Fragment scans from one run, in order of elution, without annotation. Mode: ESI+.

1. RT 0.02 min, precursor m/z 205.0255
[84.959, 100.0]; [98.986, 59.2]; [101.985, 2.9]; [102.971, 28.6]; [116.998, 36.1]; [120.981, 11.9]; [135.008, 24.4]; [138.965, 2.8]; [138.993, 3.7]; [144.993, 26.5]; [153.019, 16.7]; [163.003, 34.0]; [174.985, 13.2]; [181.013, 11.4]; [184.968, 5.3]

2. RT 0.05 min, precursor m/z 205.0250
[56.963, 2.7]; [84.959, 100.0]; [98.986, 45.1]; [102.970, 23.0]; [116.997, 28.1]; [119.997, 3.3]; [120.981, 4.6]; [125.005, 2.7]; [135.008, 27.6]; [138.993, 3.6]; [144.994, 25.2]; [153.021, 7.1]; [156.976, 5.5]; [163.004, 24.1]; [174.986, 18.3]; [181.016, 8.9]; [184.970, 4.9]

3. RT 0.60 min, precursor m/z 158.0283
[78.998, 4.1]; [98.061, 8.6]; [100.075, 13.4]; [112.021, 35.7]; [113.029, 100.0]; [114.031, 3.8]; [140.016, 9.4]; [158.027, 52.5]

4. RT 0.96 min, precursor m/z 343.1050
[98.978, 4.6]; [116.997, 5.8]; [132.045, 100.0]; [133.045, 4.8]; [134.028, 6.7]; [151.045, 5.5]; [159.040, 5.6]; [166.085, 7.9]; [167.068, 15.7]; [169.052, 10.5]; [182.076, 4.8]; [187.028, 6.2]; [219.019, 4.6]; [245.033, 5.7]; [261.060, 5.3]; [263.092, 8.4]; [275.986, 10.1]; [293.998, 7.2]

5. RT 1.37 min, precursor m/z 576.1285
[105.033, 11.2]; [180.067, 8.0]; [192.033, 15.2]; [210.045, 28.1]; [218.013, 13.9]; [228.055, 24.6]; [236.024, 39.5]; [254.034, 100.0]; [255.038, 10.8]; [272.045, 28.9]; [327.104, 23.0]; [345.112, 22.2]; [358.062, 6.3]; [371.092, 11.3]; [397.072, 37.9]; [398.077, 7.9]; [415.082, 87.3]; [416.085, 18.9]

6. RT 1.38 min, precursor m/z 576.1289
[105.033, 14.7]; [180.067, 7.0]; [192.034, 16.8]; [210.045, 30.6]; [218.013, 13.3]; [228.055, 23.0]; [236.024, 40.0]; [254.035, 100.0]; [255.038, 10.7]; [272.046, 28.1]; [327.103, 21.0]; [345.114, 23.5]; [358.061, 5.3]; [371.092, 10.8]; [397.072, 34.9]; [398.075, 7.7]; [415.082, 82.2]; [416.086, 18.3]

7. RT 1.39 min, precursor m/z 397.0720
[105.034, 13.5]; [144.081, 7.6]; [174.023, 22.4]; [181.017, 3.4]; [192.034, 58.8]; [193.039, 4.1]; [210.045, 100.0]; [211.049, 6.6]; [218.014, 10.0]; [228.055, 91.6]; [229.060, 7.7]; [236.024, 32.8]; [254.035, 86.0]; [255.040, 7.0]; [272.044, 21.4]; [296.056, 7.8]; [327.105, 4.5]; [345.117, 4.2]

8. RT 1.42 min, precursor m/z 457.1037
[105.034, 4.8]; [174.024, 10.2]; [192.034, 34.2]; [210.044, 56.8]; [218.014, 13.9]; [228.056, 48.1]; [229.057, 5.0]; [236.025, 38.7]; [254.035, 100.0]; [255.039, 10.6]; [272.045, 30.2]; [273.048, 4.5]; [296.056, 9.5]; [327.104, 17.4]; [345.114, 16.6]; [397.074, 13.3]; [415.083, 21.9]; [416.087, 5.3]

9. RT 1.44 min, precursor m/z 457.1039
[105.033, 6.1]; [174.023, 9.3]; [192.034, 32.8]; [210.045, 63.2]; [218.014, 15.5]; [228.055, 46.7]; [236.024, 37.3]; [237.029, 4.8]; [254.035, 100.0]; [255.037, 7.7]; [272.046, 27.9]; [296.057, 7.0]; [327.104, 10.8]; [345.114, 17.2]; [371.094, 6.8]; [397.069, 10.1]; [415.081, 24.4]; [416.086, 5.6]

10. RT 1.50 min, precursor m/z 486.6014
[105.033, 100.0]; [106.037, 5.0]; [162.053, 3.8]; [180.067, 11.4]; [245.031, 5.0]; [254.034, 8.7]; [264.026, 3.5]; [295.106, 3.4]; [308.120, 5.1]; [309.995, 3.8]; [367.007, 8.0]; [427.053, 3.5]; [435.020, 5.4]; [453.030, 30.0]; [454.032, 11.0]; [471.040, 50.0]; [472.042, 13.9]; [475.040, 4.9]

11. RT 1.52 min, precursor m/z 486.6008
[105.034, 100.0]; [106.038, 14.1]; [180.066, 19.3]; [236.023, 5.8]; [245.030, 7.2]; [254.035, 14.2]; [295.098, 4.8]; [308.125, 9.5]; [309.086, 13.6]; [309.992, 7.4]; [348.992, 4.3]; [367.011, 16.0]; [383.084, 4.8]; [435.016, 5.9]; [453.031, 43.5]; [454.029, 11.3]; [471.040, 49.3]; [472.043, 15.9]

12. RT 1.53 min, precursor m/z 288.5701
[95.048, 6.6]; [105.034, 100.0]; [106.037, 7.0]; [162.025, 5.8]; [174.024, 17.5]; [180.034, 8.8]; [180.064, 10.5]; [181.020, 6.1]; [192.034, 49.1]; [198.045, 5.6]; [199.028, 7.5]; [210.045, 72.6]; [224.049, 7.1]; [228.055, 55.3]; [229.060, 5.1]; [236.022, 9.4]; [254.034, 20.2]; [272.043, 6.3]

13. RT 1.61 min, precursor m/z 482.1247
[105.034, 7.1]; [192.036, 7.4]; [206.049, 8.5]; [210.044, 7.1]; [218.051, 8.7]; [236.062, 12.9]; [254.035, 8.4]; [259.077, 40.5]; [260.073, 8.7]; [276.017, 7.0]; [277.087, 100.0]; [278.086, 14.2]; [281.076, 6.9]; [295.100, 9.0]; [303.070, 7.4]; [312.068, 7.1]; [339.094, 8.3]; [383.082, 8.5]

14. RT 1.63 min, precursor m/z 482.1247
[97.992, 6.3]; [105.033, 8.4]; [116.002, 6.4]; [206.049, 8.3]; [210.044, 6.0]; [224.061, 6.6]; [236.061, 11.0]; [254.035, 6.2]; [259.078, 54.1]; [260.063, 12.3]; [276.017, 6.0]; [277.087, 100.0]; [278.088, 12.1]; [295.100, 16.2]; [303.068, 9.6]; [312.071, 8.8]; [339.091, 6.9]; [383.082, 8.6]

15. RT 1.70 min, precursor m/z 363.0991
[91.054, 10.9]; [97.992, 26.0]; [105.034, 23.2]; [116.003, 13.8]; [134.013, 13.6]; [142.017, 13.7]; [160.029, 22.1]; [188.042, 10.4]; [192.035, 10.6]; [206.049, 20.4]; [210.046, 21.3]; [218.052, 24.5]; [221.044, 11.6]; [236.061, 28.3]; [259.077, 56.2]; [260.060, 15.4]; [277.087, 100.0]; [278.088, 13.6]

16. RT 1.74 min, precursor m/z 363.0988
[97.992, 25.9]; [116.003, 14.4]; [134.013, 12.2]; [142.017, 9.3]; [160.030, 12.6]; [192.033, 8.8]; [206.049, 21.1]; [209.049, 8.9]; [210.042, 8.4]; [218.050, 15.9]; [224.062, 10.0]; [236.061, 26.3]; [259.076, 68.0]; [260.062, 16.0]; [277.087, 100.0]; [278.084, 17.6]; [295.102, 9.0]; [303.068, 12.6]

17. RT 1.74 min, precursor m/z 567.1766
[130.051, 3.8]; [259.077, 36.7]; [260.062, 6.8]; [260.078, 6.4]; [277.087, 100.0]; [278.089, 13.0]; [287.102, 3.5]; [295.097, 6.0]; [303.066, 12.5]; [312.070, 6.7]; [321.077, 4.4]; [339.091, 3.0]; [344.129, 12.0]; [345.117, 3.2]; [435.127, 3.3]; [479.197, 6.5]; [523.188, 4.4]; [567.178, 13.2]

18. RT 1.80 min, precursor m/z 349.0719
[97.992, 53.7]; [116.002, 37.1]; [134.011, 20.8]; [152.024, 14.3]; [188.038, 11.4]; [200.040, 9.3]; [206.048, 26.6]; [218.051, 38.4]; [224.059, 16.9]; [236.060, 57.7]; [242.069, 9.8]; [259.077, 57.9]; [260.060, 28.5]; [277.087, 100.0]; [278.075, 20.6]; [279.120, 10.2]; [287.101, 23.3]; [293.084, 9.5]

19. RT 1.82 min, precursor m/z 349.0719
[97.991, 37.0]; [116.001, 16.1]; [134.013, 23.8]; [188.041, 14.2]; [206.050, 21.1]; [209.051, 10.9]; [218.049, 43.5]; [224.061, 26.5]; [236.061, 57.9]; [237.065, 8.9]; [242.072, 10.6]; [259.077, 63.4]; [260.059, 30.5]; [261.107, 14.0]; [277.087, 100.0]; [278.074, 20.7]; [287.102, 29.8]; [296.082, 11.7]

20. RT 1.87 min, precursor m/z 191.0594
[56.966, 4.0]; [84.958, 5.4]; [91.054, 100.0]; [92.056, 5.3]; [96.011, 3.6]; [97.991, 4.2]; [114.023, 3.5]; [116.003, 4.1]; [124.007, 17.8]; [132.034, 5.3]; [140.003, 11.7]; [141.038, 3.4]; [142.018, 40.8]; [158.012, 10.3]; [160.030, 31.4]; [176.024, 8.7]; [178.040, 5.3]; [185.025, 8.0]

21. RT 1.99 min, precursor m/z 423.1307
[97.990, 4.1]; [142.020, 6.2]; [206.051, 7.4]; [210.046, 3.4]; [218.050, 3.1]; [224.063, 4.2]; [236.059, 8.4]; [245.081, 3.4]; [248.061, 3.7]; [254.062, 2.9]; [259.077, 58.6]; [260.062, 9.6]; [277.088, 100.0]; [278.090, 16.9]; [295.100, 7.1]; [319.061, 4.7]; [321.075, 5.7]; [339.094, 5.0]

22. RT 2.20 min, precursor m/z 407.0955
[163.008, 10.6]; [181.018, 47.2]; [199.028, 41.2]; [211.089, 21.8]; [217.041, 29.8]; [231.065, 100.0]; [241.051, 16.5]; [244.980, 35.1]; [262.991, 74.7]; [265.040, 18.0]; [281.002, 44.3]; [283.050, 26.9]; [287.001, 12.3]; [305.015, 26.3]; [323.022, 40.4]; [336.913, 12.4]; [363.010, 17.0]; [407.093, 10.6]

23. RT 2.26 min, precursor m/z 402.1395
[123.042, 7.7]; [131.049, 14.3]; [147.045, 10.4]; [149.061, 100.0]; [150.063, 17.0]; [163.076, 5.7]; [191.071, 17.3]; [199.028, 2.9]; [209.082, 53.8]; [210.085, 8.8]; [211.088, 3.6]; [213.044, 3.5]; [227.129, 2.6]; [255.098, 2.8]; [257.044, 2.7]; [275.045, 7.2]; [317.069, 12.0]; [341.115, 3.2]

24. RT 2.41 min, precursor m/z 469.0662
[123.044, 9.8]; [139.040, 9.4]; [203.024, 10.0]; [247.031, 21.4]; [265.040, 51.7]; [266.047, 14.1]; [277.153, 12.6]; [283.051, 100.0]; [284.050, 12.1]; [293.036, 27.3]; [301.062, 25.5]; [311.045, 23.3]; [325.058, 11.6]; [335.042, 17.7]; [353.052, 16.1]; [364.913, 20.8]; [381.049, 13.6]; [407.118, 10.5]

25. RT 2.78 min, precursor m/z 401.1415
[139.038, 10.4]; [150.095, 3.6]; [163.077, 3.7]; [199.028, 5.6]; [209.131, 4.0]; [223.142, 5.8]; [225.111, 100.0]; [225.199, 4.5]; [226.114, 9.2]; [227.084, 4.8]; [255.091, 6.2]; [265.072, 3.6]; [279.085, 7.6]; [297.063, 3.5]; [301.095, 4.0]; [356.121, 4.6]; [399.130, 57.2]; [401.145, 7.3]

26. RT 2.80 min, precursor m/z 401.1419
[103.039, 7.3]; [133.103, 5.6]; [137.060, 9.1]; [139.038, 6.9]; [150.094, 5.3]; [199.089, 14.6]; [209.073, 5.6]; [221.079, 6.2]; [223.100, 7.2]; [225.111, 100.0]; [225.196, 9.3]; [226.114, 12.0]; [227.082, 23.3]; [243.109, 8.7]; [245.100, 5.9]; [301.100, 7.1]; [399.128, 32.1]; [401.145, 8.2]

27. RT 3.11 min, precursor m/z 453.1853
[91.055, 20.1]; [175.087, 45.5]; [177.093, 12.3]; [203.082, 26.7]; [204.087, 9.1]; [231.097, 10.4]; [231.150, 28.7]; [232.150, 12.7]; [259.101, 9.9]; [259.144, 100.0]; [260.148, 30.9]; [271.079, 12.7]; [273.168, 8.5]; [275.129, 20.4]; [277.111, 11.7]; [277.150, 78.0]; [278.145, 10.2]; [279.154, 16.5]

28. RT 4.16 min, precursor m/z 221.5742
[79.054, 5.5]; [81.068, 6.9]; [91.054, 34.1]; [98.975, 17.5]; [103.053, 3.3]; [104.064, 4.7]; [105.070, 4.0]; [116.984, 8.1]; [117.071, 3.2]; [119.086, 7.2]; [123.116, 3.5]; [132.057, 4.8]; [134.997, 3.2]; [146.995, 2.5]; [147.081, 100.0]; [148.085, 14.3]; [163.123, 3.4]; [190.989, 3.4]

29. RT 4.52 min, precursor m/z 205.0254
[84.959, 100.0]; [98.987, 51.2]; [102.970, 17.0]; [116.996, 24.7]; [120.979, 5.1]; [135.009, 29.3]; [144.992, 29.2]; [153.015, 10.7]; [163.004, 27.8]; [174.987, 7.1]; [181.014, 8.9]

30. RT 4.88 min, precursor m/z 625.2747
[393.972, 2.5]; [413.979, 2.1]; [455.987, 2.4]; [475.993, 2.2]; [477.992, 4.4]; [540.006, 11.0]; [541.009, 2.6]; [558.018, 3.9]; [622.029, 100.0]; [623.033, 23.9]

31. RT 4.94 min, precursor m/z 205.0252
[84.960, 100.0]; [98.985, 51.7]; [102.970, 25.7]; [116.998, 30.8]; [120.980, 5.4]; [135.007, 22.7]; [138.991, 5.1]; [144.993, 21.3]; [153.020, 13.4]; [163.003, 16.4]; [174.986, 4.0]; [181.012, 8.0]

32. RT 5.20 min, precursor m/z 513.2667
[133.102, 3.4]; [311.152, 3.5]; [335.191, 17.4]; [336.196, 4.8]; [337.237, 100.0]; [338.242, 14.6]; [347.157, 4.4]; [353.201, 7.6]; [451.166, 3.8]; [469.174, 9.1]; [470.171, 3.5]; [511.227, 3.7]; [513.268, 12.9]

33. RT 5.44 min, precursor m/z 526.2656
[113.024, 5.5]; [131.036, 5.5]; [141.020, 17.9]; [159.026, 4.7]; [165.094, 4.5]; [191.108, 30.4]; [192.114, 4.6]; [205.123, 27.3]; [206.129, 7.7]; [217.124, 12.1]; [245.155, 24.2]; [250.940, 8.2]; [287.203, 100.0]; [288.203, 19.7]; [289.202, 4.6]; [380.895, 6.2]; [463.233, 34.5]; [464.237, 10.6]

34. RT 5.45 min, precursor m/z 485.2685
[85.029, 3.4]; [162.114, 100.0]; [163.116, 11.5]; [282.149, 3.2]; [299.120, 4.0]; [324.166, 3.5]; [325.173, 2.7]; [342.172, 3.0]; [343.105, 3.9]; [360.892, 2.8]; [426.196, 14.1]; [428.193, 2.7]

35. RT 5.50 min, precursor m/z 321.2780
[84.956, 4.9]; [127.073, 5.1]; [139.072, 4.3]; [209.152, 100.0]; [210.154, 11.4]; [248.939, 5.1]; [321.277, 10.8]

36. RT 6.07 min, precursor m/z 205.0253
[84.959, 100.0]; [98.987, 52.7]; [102.970, 32.7]; [116.997, 28.2]; [120.981, 8.5]; [135.008, 20.5]; [138.990, 6.4]; [144.991, 13.4]; [153.020, 11.1]; [163.003, 33.0]; [174.985, 4.2]; [181.014, 7.7]

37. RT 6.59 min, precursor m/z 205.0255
[84.959, 100.0]; [98.986, 55.3]; [102.972, 22.6]; [116.997, 23.0]; [120.981, 4.4]; [135.007, 17.4]; [144.992, 26.1]; [153.019, 10.1]; [163.002, 24.7]; [181.016, 12.4]

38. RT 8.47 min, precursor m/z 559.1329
[90.973, 4.6]; [220.942, 4.6]; [240.918, 5.5]; [559.134, 100.0]

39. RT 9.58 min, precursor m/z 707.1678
[158.967, 7.6]; [226.955, 10.7]; [390.848, 7.5]; [498.832, 5.4]; [548.770, 5.7]; [644.014, 37.1]; [645.019, 8.3]; [707.167, 100.0]

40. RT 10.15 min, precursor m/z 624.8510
[90.975, 6.4]; [129.987, 2.5]; [149.018, 4.1]; [158.965, 15.2]; [216.922, 16.8]; [218.921, 5.2]; [226.953, 27.4]; [240.921, 2.5]; [294.939, 3.0]; [352.898, 4.7]; [393.973, 4.0]; [477.991, 4.5]; [540.001, 11.6]; [558.017, 4.0]; [621.423, 5.7]; [622.028, 100.0]; [622.424, 3.9]; [623.033, 12.9]

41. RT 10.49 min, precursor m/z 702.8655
[90.978, 8.8]; [120.988, 4.0]; [158.964, 16.6]; [216.926, 9.0]; [226.953, 100.0]; [227.957, 5.6]; [228.956, 3.2]; [294.940, 5.9]; [337.109, 3.4]; [362.928, 15.2]; [430.919, 6.1]; [644.010, 24.3]

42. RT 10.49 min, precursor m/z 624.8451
[90.976, 5.1]; [120.989, 2.5]; [149.018, 7.2]; [158.965, 24.4]; [216.925, 21.8]; [218.922, 6.4]; [224.032, 2.8]; [226.954, 35.5]; [284.997, 2.6]; [352.895, 7.1]; [475.991, 2.7]; [477.987, 4.2]; [540.002, 8.1]; [558.012, 3.4]; [621.421, 6.8]; [622.029, 100.0]; [622.438, 2.8]; [623.032, 15.0]

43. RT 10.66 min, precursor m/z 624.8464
[90.977, 9.9]; [149.019, 14.0]; [158.964, 20.1]; [216.923, 37.1]; [218.924, 12.0]; [226.953, 64.3]; [284.911, 3.3]; [284.984, 3.7]; [331.949, 3.5]; [352.905, 4.5]; [420.890, 3.3]; [477.989, 5.3]; [540.010, 12.1]; [621.424, 6.9]; [622.027, 100.0]; [623.035, 23.2]

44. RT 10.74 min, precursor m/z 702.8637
[90.976, 9.2]; [120.987, 3.0]; [158.964, 29.0]; [216.923, 5.1]; [226.953, 100.0]; [227.956, 5.8]; [294.941, 4.4]; [362.928, 19.1]; [430.923, 3.0]; [644.011, 11.6]

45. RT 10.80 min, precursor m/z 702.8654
[90.977, 9.9]; [158.964, 29.1]; [216.921, 4.5]; [226.953, 100.0]; [227.956, 3.4]; [255.936, 3.0]; [294.941, 9.8]; [337.103, 3.0]; [362.927, 13.4]; [430.909, 3.5]; [644.013, 8.4]

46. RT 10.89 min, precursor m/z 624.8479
[90.975, 12.6]; [120.987, 4.4]; [129.987, 4.8]; [135.003, 4.4]; [149.018, 11.8]; [158.965, 38.7]; [216.924, 43.2]; [218.921, 8.1]; [226.952, 68.1]; [265.963, 8.1]; [284.996, 4.9]; [294.942, 5.9]; [352.902, 4.4]; [475.984, 4.7]; [540.010, 7.1]; [621.422, 4.1]; [622.029, 100.0]; [623.034, 14.7]

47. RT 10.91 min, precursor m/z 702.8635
[90.977, 10.0]; [135.005, 2.7]; [158.965, 21.4]; [216.924, 5.3]; [226.953, 100.0]; [227.954, 7.6]; [228.956, 3.3]; [256.962, 2.5]; [265.964, 2.7]; [274.966, 2.3]; [294.940, 7.6]; [362.927, 9.2]; [430.912, 6.5]; [644.010, 5.6]

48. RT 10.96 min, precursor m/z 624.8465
[90.975, 10.4]; [129.987, 4.9]; [149.020, 12.8]; [158.965, 34.3]; [216.923, 60.3]; [218.922, 11.5]; [226.953, 82.6]; [227.956, 4.7]; [265.962, 5.8]; [284.910, 4.6]; [284.992, 16.1]; [352.900, 7.0]; [362.927, 5.9]; [477.981, 4.7]; [540.008, 7.9]; [621.428, 4.4]; [622.029, 100.0]; [623.028, 15.1]

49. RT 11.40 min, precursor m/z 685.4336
[90.976, 5.1]; [132.988, 6.6]; [135.002, 5.5]; [149.019, 15.0]; [158.965, 9.1]; [216.921, 21.4]; [226.952, 28.2]; [256.960, 7.6]; [265.965, 12.2]; [284.992, 6.8]; [683.428, 5.9]; [685.436, 100.0]

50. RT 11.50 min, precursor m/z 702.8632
[90.976, 9.4]; [120.987, 3.6]; [129.988, 3.1]; [158.965, 22.5]; [226.952, 100.0]; [227.956, 4.1]; [265.963, 2.6]; [294.941, 4.7]; [362.927, 13.1]; [430.914, 5.2]; [644.006, 2.5]

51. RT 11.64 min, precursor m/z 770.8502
[90.976, 4.7]; [120.987, 2.2]; [158.965, 11.7]; [226.952, 100.0]; [227.958, 2.9]; [256.959, 3.2]; [265.962, 3.5]; [294.941, 7.3]; [362.926, 16.8]; [430.913, 10.0]; [498.902, 2.2]

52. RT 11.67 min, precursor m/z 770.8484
[90.977, 4.4]; [120.986, 2.8]; [129.986, 2.2]; [158.964, 15.6]; [216.921, 2.4]; [226.953, 100.0]; [227.956, 7.0]; [256.963, 2.1]; [265.961, 4.7]; [294.940, 5.4]; [295.975, 2.2]; [362.926, 22.8]; [430.914, 14.1]; [498.904, 3.1]

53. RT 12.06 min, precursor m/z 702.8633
[90.976, 6.5]; [158.965, 20.8]; [224.029, 2.2]; [226.952, 100.0]; [227.957, 3.9]; [294.940, 6.9]; [362.927, 14.4]; [430.914, 7.3]; [644.009, 5.2]

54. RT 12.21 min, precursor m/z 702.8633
[90.977, 9.9]; [158.965, 25.8]; [226.953, 100.0]; [227.956, 3.2]; [294.940, 4.9]; [362.928, 14.6]; [430.916, 6.0]; [644.006, 2.6]

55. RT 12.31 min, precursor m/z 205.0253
[81.961, 2.7]; [84.959, 100.0]; [98.987, 51.2]; [101.988, 2.7]; [102.970, 18.2]; [116.997, 31.1]; [120.980, 5.8]; [135.008, 34.5]; [135.980, 2.4]; [144.994, 24.5]; [151.981, 2.1]; [153.019, 8.2]; [163.004, 25.3]; [181.012, 8.0]

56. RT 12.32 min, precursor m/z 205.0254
[84.960, 100.0]; [98.987, 37.3]; [102.970, 16.1]; [116.997, 27.3]; [120.981, 6.3]; [135.008, 20.8]; [144.992, 20.8]; [153.020, 6.6]; [163.003, 21.6]; [181.014, 9.7]

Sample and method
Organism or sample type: Homo sapiens
Instrument: impact
Preparation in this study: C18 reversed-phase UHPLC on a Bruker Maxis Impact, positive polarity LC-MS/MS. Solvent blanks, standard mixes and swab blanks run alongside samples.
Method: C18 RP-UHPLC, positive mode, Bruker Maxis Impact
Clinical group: type 1 diabetes
Material: Urine
Data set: SEED - Disease-associated microbial species, for disease diagnosis and preventionof Type I diabetes
